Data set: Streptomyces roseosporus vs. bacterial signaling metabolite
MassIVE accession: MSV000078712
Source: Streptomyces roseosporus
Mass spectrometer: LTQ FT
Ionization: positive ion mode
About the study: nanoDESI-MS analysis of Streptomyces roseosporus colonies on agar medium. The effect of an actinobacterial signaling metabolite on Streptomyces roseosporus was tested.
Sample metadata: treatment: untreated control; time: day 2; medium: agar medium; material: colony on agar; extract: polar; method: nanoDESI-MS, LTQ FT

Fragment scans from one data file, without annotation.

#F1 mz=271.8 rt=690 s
m/z (Th)|int
134.9|3.35
141.8|4.83
156.0|3.15
166.0|3.38
167.9|5.02
203.0|6.43
211.1|10.50
212.1|7.82
224.9|100.00
229.1|5.83
243.0|3.02
244.0|5.78
253.0|54.00
254.1|31.96
255.2|4.49
262.0|3.82
262.9|3.02

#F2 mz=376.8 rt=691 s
m/z (Th)|int
147.8|4.77
213.9|3.67
230.0|100.00
245.0|8.58
248.2|4.34
256.9|4.35
259.0|5.26
261.0|30.03
262.2|5.16
285.6|7.31
286.9|7.12
308.9|3.28
316.6|9.50
329.8|9.92
331.1|6.52
332.3|9.13
338.1|4.04
339.2|4.83
341.1|9.74
344.1|8.31
357.2|3.30
358.1|21.09
359.0|21.55
364.3|3.71
366.6|5.51
367.1|3.29

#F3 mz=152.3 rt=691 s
m/z (Th)|int
80.9|8.19
92.8|9.22
105.0|4.98
105.9|5.10
107.0|7.02
107.9|7.85
108.9|11.98
109.8|100.00
110.9|29.25
122.9|6.62
123.9|3.17
127.8|32.62
128.8|12.89
130.4|7.55
130.9|3.74
133.0|66.85
133.9|37.18
134.9|23.46
139.3|37.13
139.9|6.54
142.7|3.10

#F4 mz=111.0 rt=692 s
m/z (Th)|int
65.8|34.38
66.9|8.60
68.9|7.59
70.0|5.74
81.8|100.00
82.9|42.99
99.9|10.13
100.8|9.00

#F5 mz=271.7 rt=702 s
m/z (Th)|int
203.0|6.28
211.1|4.61
212.0|3.34
224.9|100.00
253.0|28.05
254.0|16.19

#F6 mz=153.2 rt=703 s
m/z (Th)|int
70.0|8.73
81.0|3.12
82.9|3.32
84.0|4.68
92.9|7.95
93.9|3.12
94.9|9.67
95.8|4.72
97.0|4.88
105.9|18.84
106.9|12.45
107.8|14.81
108.9|12.41
109.9|39.16
110.8|72.17
111.8|38.60
123.0|12.72
124.0|17.46
125.0|22.72
127.9|4.78
128.8|25.42
129.7|22.36
133.9|49.32
134.9|100.00
136.0|10.73
140.3|10.63
140.8|3.38
143.5|12.78

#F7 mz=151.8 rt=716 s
m/z (Th)|int
89.0|3.38
92.9|6.64
104.9|3.87
107.0|4.41
109.0|7.10
109.8|100.00
110.8|11.68
122.9|5.51
127.8|31.84
128.8|4.95
130.5|24.98
132.9|59.18
133.9|19.56
135.0|9.07
139.3|80.47
139.9|6.59
142.0|7.46

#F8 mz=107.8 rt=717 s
m/z (Th)|int
59.0|3.95
59.9|9.48
61.0|6.43
78.8|100.00
80.0|7.29
81.8|4.13
86.4|5.62
87.0|8.36
88.9|48.17
90.9|19.20
92.9|3.80
95.2|5.36
95.9|12.70
98.0|4.56
98.8|6.41

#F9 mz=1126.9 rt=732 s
m/z (Th)|int
896.5|14.32
968.3|10.16
975.6|16.06
1001.5|10.39
1007.3|14.29
1010.9|11.37
1012.6|14.50
1013.9|16.65
1014.4|10.75
1018.0|20.13
1018.8|22.51
1042.5|10.70
1046.9|21.51
1048.1|20.15
1050.5|18.31
1051.8|16.71
1055.2|10.61
1055.9|15.83
1057.1|13.60
1059.8|100.00
1060.6|64.50
1068.7|71.83
1069.5|48.07
1070.2|35.40
1077.7|36.57
1078.5|16.88
1081.1|12.22
1084.8|19.90
1093.8|29.69
1103.1|11.05
1104.5|26.27
1105.1|24.67
1108.1|40.77
1108.6|27.71
1109.2|53.61
1109.8|11.99

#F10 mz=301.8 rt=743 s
m/z (Th)|int
151.9|17.31
170.0|5.13
171.9|100.00
172.9|5.11
256.1|7.65
258.1|8.20
281.1|4.78
283.0|31.15
284.1|10.55
286.9|7.83
293.6|16.72
294.5|86.67

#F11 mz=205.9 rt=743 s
m/z (Th)|int
75.9|13.70
129.9|4.14
187.0|35.21
187.9|100.00
189.0|9.90

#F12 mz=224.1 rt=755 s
m/z (Th)|int
133.9|7.49
176.9|100.00
178.0|13.56
194.3|4.89
195.0|5.66
205.0|11.70
205.9|46.39
206.9|17.80
214.9|5.28

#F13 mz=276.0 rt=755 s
m/z (Th)|int
202.0|4.71
210.0|5.47
212.0|9.11
231.0|21.11
232.0|3.90
242.0|4.49
243.0|16.09
244.0|47.73
245.0|6.32
258.0|100.00
259.0|12.56

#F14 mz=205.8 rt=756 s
m/z (Th)|int
75.9|13.78
129.9|4.38
187.0|35.89
188.0|100.00
188.9|10.18

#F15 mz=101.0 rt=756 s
m/z (Th)|int
54.9|7.95
55.9|20.48
68.9|9.47
71.9|10.42
72.7|7.59
81.8|13.72
82.9|100.00
84.0|11.80
84.9|5.09
89.3|25.68
97.7|3.40

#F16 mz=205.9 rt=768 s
m/z (Th)|int
75.8|13.37
129.9|3.45
187.0|36.96
188.0|100.00
189.0|7.20

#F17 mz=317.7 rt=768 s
m/z (Th)|int
152.0|4.65
167.9|49.78
169.9|7.52
187.9|100.00
188.9|6.15
276.1|8.24
299.0|85.60
300.1|24.79

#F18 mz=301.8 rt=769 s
m/z (Th)|int
151.9|9.92
171.9|58.79
172.9|4.15
256.1|4.79
258.0|9.19
279.0|3.73
281.0|4.62
283.0|20.83
284.1|7.63
286.0|3.66
286.9|7.31
293.6|13.53
294.5|100.00

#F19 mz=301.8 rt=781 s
m/z (Th)|int
151.9|17.81
169.9|4.29
171.9|100.00
172.9|5.43
256.1|8.58
258.1|7.08
279.0|3.24
281.0|3.85
283.0|35.94
284.1|9.69
287.0|6.39
293.6|21.70
294.4|62.45

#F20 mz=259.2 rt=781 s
m/z (Th)|int
122.9|3.38
128.9|4.84
139.9|7.21
140.9|8.15
182.0|6.88
197.9|16.49
210.1|57.37
211.0|10.83
215.0|5.84
222.0|4.90
231.1|4.75
240.1|15.60
241.0|10.80
242.1|3.99
243.0|100.00
243.9|18.77
245.1|3.71

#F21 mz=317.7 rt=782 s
m/z (Th)|int
151.9|3.17
167.9|50.59
168.9|3.08
169.9|9.12
187.9|100.00
188.9|9.94
276.0|12.50
299.0|85.94
300.0|21.81

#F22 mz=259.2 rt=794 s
m/z (Th)|int
122.8|4.39
128.9|5.81
140.0|8.35
140.9|7.23
182.0|9.30
190.8|3.01
198.0|17.63
199.0|3.07
210.0|59.86
211.1|9.13
215.0|4.50
222.0|5.43
231.0|4.53
240.1|18.77
241.1|11.82
242.1|3.12
243.0|100.00
244.0|19.43
245.0|4.84

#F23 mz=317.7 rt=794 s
m/z (Th)|int
151.9|4.65
167.9|52.98
169.0|3.48
170.0|9.03
188.0|100.00
188.9|6.40
276.0|7.41
299.0|84.08
300.0|20.10

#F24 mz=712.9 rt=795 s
m/z (Th)|int
359.1|9.77
375.1|21.09
377.1|10.95
393.1|25.20
405.0|7.87
409.2|14.77
421.2|13.81
508.7|12.15
520.2|9.08
528.1|8.62
531.2|12.98
544.1|15.42
565.3|13.56
566.2|9.27
578.2|16.58
580.1|9.47
582.2|15.84
583.2|12.10
584.2|8.32
596.1|13.26
597.0|9.95
622.0|12.35
628.0|18.74
638.2|14.40
639.5|8.33
649.4|10.16
652.1|9.47
667.2|100.00
668.3|46.63
669.3|19.93
675.4|10.13
681.1|13.32
693.2|87.55
694.2|93.41
695.1|59.38
696.2|35.01

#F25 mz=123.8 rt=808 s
m/z (Th)|int
69.9|10.27
73.8|5.60
78.9|3.07
80.8|17.80
81.8|18.10
94.8|25.29
96.0|4.38
99.8|10.01
100.9|4.16
102.5|3.15
104.8|8.71
105.8|100.00
106.8|4.80
110.9|9.13
111.7|6.43
113.3|9.09
113.9|4.51
122.1|3.24
123.9|7.92

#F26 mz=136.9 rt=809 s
m/z (Th)|int
58.2|3.55
80.9|8.27
82.0|3.66
90.4|7.61
91.0|30.71
95.0|20.36
107.0|3.96
108.1|4.15
108.8|46.70
110.0|3.59
112.9|5.00
113.9|8.78
115.4|6.72
117.9|45.56
119.0|100.00
120.0|27.61
124.2|13.34
124.9|4.14
125.4|11.21
126.9|10.18
127.5|3.20
128.0|3.41
128.5|7.86
133.3|11.35

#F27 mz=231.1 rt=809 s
m/z (Th)|int
69.9|4.30
115.9|4.39
133.0|3.65
159.0|5.33
172.0|4.42
184.1|13.51
185.0|7.92
186.0|100.00
187.0|14.05
189.0|3.40
201.0|7.58
202.0|7.07
203.1|6.56
212.1|12.65
213.0|29.00
214.0|5.00

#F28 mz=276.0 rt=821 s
m/z (Th)|int
202.0|3.97
210.0|3.92
212.0|7.79
231.0|21.70
242.0|5.14
243.0|15.95
244.0|44.34
245.0|6.21
258.0|100.00
259.0|10.26

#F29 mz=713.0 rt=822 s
m/z (Th)|int
359.2|5.09
375.1|14.67
377.2|5.14
393.0|33.23
410.0|8.17
445.2|9.20
452.0|4.69
456.2|4.90
468.1|9.08
507.1|7.42
509.0|7.28
521.1|12.52
522.2|6.97
525.2|5.51
544.1|10.55
566.1|8.25
578.2|31.13
581.3|5.40
582.1|16.61
584.1|7.73
596.1|11.33
597.1|13.43
628.0|11.90
644.9|7.29
652.0|8.18
653.0|10.52
655.3|4.44
667.3|100.00
668.4|27.22
669.2|21.95
670.0|6.11
693.2|39.11
694.1|93.90
695.2|50.29
696.1|16.39
697.2|9.82

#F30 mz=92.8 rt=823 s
m/z (Th)|int
71.4|28.78
80.4|100.00
81.0|8.40
81.9|6.68
84.9|19.41
89.3|24.00

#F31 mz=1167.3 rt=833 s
m/z (Th)|int
894.0|3.89
910.0|3.80
936.5|7.53
986.5|4.57
1007.5|3.66
1017.5|3.78
1025.5|4.83
1034.4|5.27
1052.0|10.33
1061.5|4.12
1071.1|4.35
1083.2|4.42
1085.4|7.76
1094.1|22.14
1104.5|11.44
1105.6|4.16
1108.4|9.40
1116.3|5.24
1117.1|21.40
1123.0|4.70
1136.5|15.78
1137.6|13.33
1139.3|9.54
1143.4|10.09
1143.9|24.21
1144.5|23.86
1145.2|100.00
1146.5|4.35
1147.4|13.98
1148.4|38.04
1149.1|10.71
1150.2|12.47

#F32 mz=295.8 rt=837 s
m/z (Th)|int
119.9|5.82
166.0|100.00
167.0|11.05
277.0|4.07
278.0|5.29
279.1|3.49
280.1|11.96
286.9|5.95
287.6|14.06

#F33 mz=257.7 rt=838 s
m/z (Th)|int
139.9|100.00
140.9|3.96
181.9|3.51
198.0|7.45
210.0|26.49
213.0|4.14
222.0|3.87
239.1|5.50
240.1|14.25
241.0|3.16
243.0|40.97

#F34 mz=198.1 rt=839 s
m/z (Th)|int
128.0|13.82
137.0|12.63
137.7|8.56
152.0|23.00
155.1|10.05
156.1|9.83
169.1|40.11
170.2|100.00
178.8|5.79
180.9|20.68

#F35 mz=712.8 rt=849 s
m/z (Th)|int
329.0|11.29
359.1|10.48
375.1|28.86
377.0|9.17
393.0|36.47
421.1|21.77
468.1|15.78
504.2|8.47
509.0|18.23
520.1|14.04
521.2|10.24
522.0|6.93
528.1|11.49
544.2|7.79
562.0|13.72
564.1|9.04
578.2|24.00
579.2|9.62
582.0|16.02
583.1|12.52
596.3|9.86
596.8|13.11
626.3|8.09
628.0|11.41
649.2|7.63
651.3|8.20
652.0|7.98
667.2|100.00
668.2|41.85
669.2|24.87
677.2|8.73
693.1|66.94
693.8|48.71
694.4|34.84
695.1|44.68
696.1|27.76

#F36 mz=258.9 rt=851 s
m/z (Th)|int
129.0|5.32
139.9|10.72
141.0|9.53
182.0|8.40
198.0|17.91
210.0|59.13
211.1|8.84
212.0|3.02
215.0|4.05
222.0|5.72
231.0|16.58
240.0|23.40
241.0|8.53
243.0|100.00
243.9|13.82

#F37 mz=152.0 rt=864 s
m/z (Th)|int
80.9|6.02
92.9|10.58
104.9|3.76
105.9|4.82
106.9|5.72
108.9|7.14
109.8|77.93
110.9|15.53
122.9|6.16
127.8|24.94
128.8|4.83
130.4|13.26
131.0|3.34
133.0|100.00
133.9|31.76
134.9|21.06
139.2|44.19
139.9|7.52

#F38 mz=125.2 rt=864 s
m/z (Th)|int
74.0|4.56
79.9|3.01
80.9|9.10
82.9|5.70
83.9|4.93
84.8|41.38
95.9|5.19
96.9|10.11
100.9|26.03
101.5|4.75
105.8|100.00
106.9|33.11
108.0|16.67
112.7|22.50
115.4|10.55
121.7|8.91

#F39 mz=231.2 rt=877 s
m/z (Th)|int
114.9|3.14
115.9|5.65
133.0|4.13
159.0|3.65
172.0|3.12
182.0|3.02
184.0|15.20
185.0|7.42
186.0|100.00
187.0|12.05
189.0|3.49
200.9|8.18
201.9|6.69
203.0|5.49
212.0|12.70
213.0|29.44
214.0|4.75

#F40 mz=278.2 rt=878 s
m/z (Th)|int
119.9|18.58
231.1|20.58
232.0|100.00
233.2|9.29
244.2|8.61
249.1|10.44
250.0|6.17
259.2|63.23
260.0|16.11
262.5|4.94
270.8|5.40
271.7|4.25
